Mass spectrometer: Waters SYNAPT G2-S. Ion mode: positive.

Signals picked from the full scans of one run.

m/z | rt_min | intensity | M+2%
1131.296 | 21.97 | 8.4e2 | -
836.218 | 21.97 | 7.6e2 | -
113.004 | 21.97 | 5.1e2 | -
658.045 | 21.99 | 4.2e2 | -
59.060 | 21.99 | 3.6e2 | -
519.974 | 22.00 | 7.8e2 | -
836.227 | 22.00 | 4.2e2 | -
182.186 | 22.00 | 3.8e2 | -
1132.285 | 22.00 | 6.3e2 | -
952.255 | 22.00 | 3.9e2 | -
336.092 | 22.00 | 7.3e2 | -
982.241 | 22.03 | 7.1e2 | -
1170.325 | 22.03 | 6.9e2 | -
801.237 | 22.03 | 6.6e2 | -
1173.313 | 22.03 | 5.6e2 | -
236.990 | 22.03 | 4.4e2 | -
951.254 | 22.05 | 6.3e2 | -
517.977 | 22.10 | 4.4e2 | -
415.025 | 22.10 | 4.1e2 | -
337.092 | 22.10 | 3.8e2 | -
495.052 | 22.11 | 3.9e2 | -
1024.266 | 22.13 | 7.2e2 | -
605.043 | 22.13 | 5.7e2 | -
1026.277 | 22.14 | 3.9e2 | -
429.078 | 22.14 | 4.4e2 | -
1099.301 | 22.15 | 6.0e2 | -
393.042 | 22.15 | 5.6e2 | -
909.250 | 22.15 | 5.4e2 | -
521.971 | 22.15 | 5.0e2 | -
326.370 | 22.15 | 4.1e2 | -
713.056 | 22.15 | 5.1e2 | -
835.205 | 22.15 | 5.0e2 | -
466.973 | 22.15 | 4.6e2 | -
1059.276 | 22.15 | 4.2e2 | -
1025.275 | 22.15 | 7.8e2 | -
802.226 | 22.15 | 5.3e2 | -
252.029 | 22.15 | 4.3e2 | -
1096.280 | 22.17 | 6.7e2 | -
877.237 | 22.19 | 5.4e2 | -
1098.281 | 22.19 | 4.4e2 | -
338.041 | 22.22 | 4.2e2 | -
688.189 | 22.24 | 6.9e2 | -
1192.061 | 22.24 | 4.5e2 | -
1170.297 | 22.24 | 4.0e2 | -
735.975 | 22.24 | 4.0e2 | -
983.268 | 22.26 | 7.8e2 | -
336.090 | 22.26 | 6.1e2 | -
713.048 | 22.26 | 5.3e2 | -
1058.260 | 22.31 | 4.5e2 | -
909.247 | 22.32 | 6.6e2 | -
285.328 | 22.32 | 3.9e2 | -
1024.268 | 22.33 | 7.9e2 | -
877.244 | 22.33 | 7.5e2 | -
115.019 | 22.33 | 5.3e2 | -
607.046 | 22.33 | 5.0e2 | -
984.250 | 22.33 | 7.1e2 | -
1192.060 | 22.33 | 4.3e2 | -
258.270 | 22.33 | 4.2e2 | -
1172.316 | 22.34 | 7.9e2 | -
141.034 | 22.34 | 7.2e2 | -
191.069 | 22.34 | 7.1e2 | -
466.977 | 22.34 | 4.3e2 | -
1025.283 | 22.34 | 6.8e2 | -
1171.325 | 22.34 | 6.2e2 | -
517.976 | 22.34 | 5.7e2 | -
1099.290 | 22.35 | 6.6e2 | -
1024.294 | 22.35 | 6.4e2 | -
336.094 | 22.35 | 5.2e2 | -
237.052 | 22.35 | 5.1e2 | -
1130.297 | 22.35 | 6.9e2 | -
1058.263 | 22.38 | 5.0e2 | -
355.066 | 22.38 | 4.3e2 | -
104.999 | 22.38 | 4.0e2 | -
837.221 | 22.38 | 3.9e2 | -
1196.049 | 22.38 | 3.7e2 | -
1055.256 | 22.41 | 5.4e2 | -
340.040 | 22.41 | 3.8e2 | -
487.501 | 22.43 | 7.6e2 | -
391.044 | 22.43 | 5.4e2 | -
516.530 | 22.43 | 3.9e2 | -
984.259 | 22.44 | 3.7e2 | -
1098.306 | 22.46 | 5.8e2 | -
230.242 | 22.46 | 4.5e2 | -
836.219 | 22.47 | 8.1e2 | -
450.038 | 22.47 | 5.8e2 | -
711.054 | 22.47 | 4.4e2 | -
1170.324 | 22.47 | 7.8e2 | -
550.615 | 22.47 | 7.4e2 | -
1131.276 | 22.47 | 7.4e2 | -
539.151 | 22.47 | 6.6e2 | -
464.975 | 22.47 | 5.8e2 | -
983.258 | 22.48 | 8.8e2 | -
495.052 | 22.48 | 4.8e2 | -
1058.261 | 22.48 | 3.7e2 | -
605.048 | 22.48 | 6.2e2 | -
237.055 | 22.48 | 4.6e2 | -
253.028 | 22.48 | 3.9e2 | -
800.218 | 22.49 | 4.4e2 | -
503.039 | 22.50 | 6.8e2 | -
103.020 | 22.50 | 4.1e2 | -
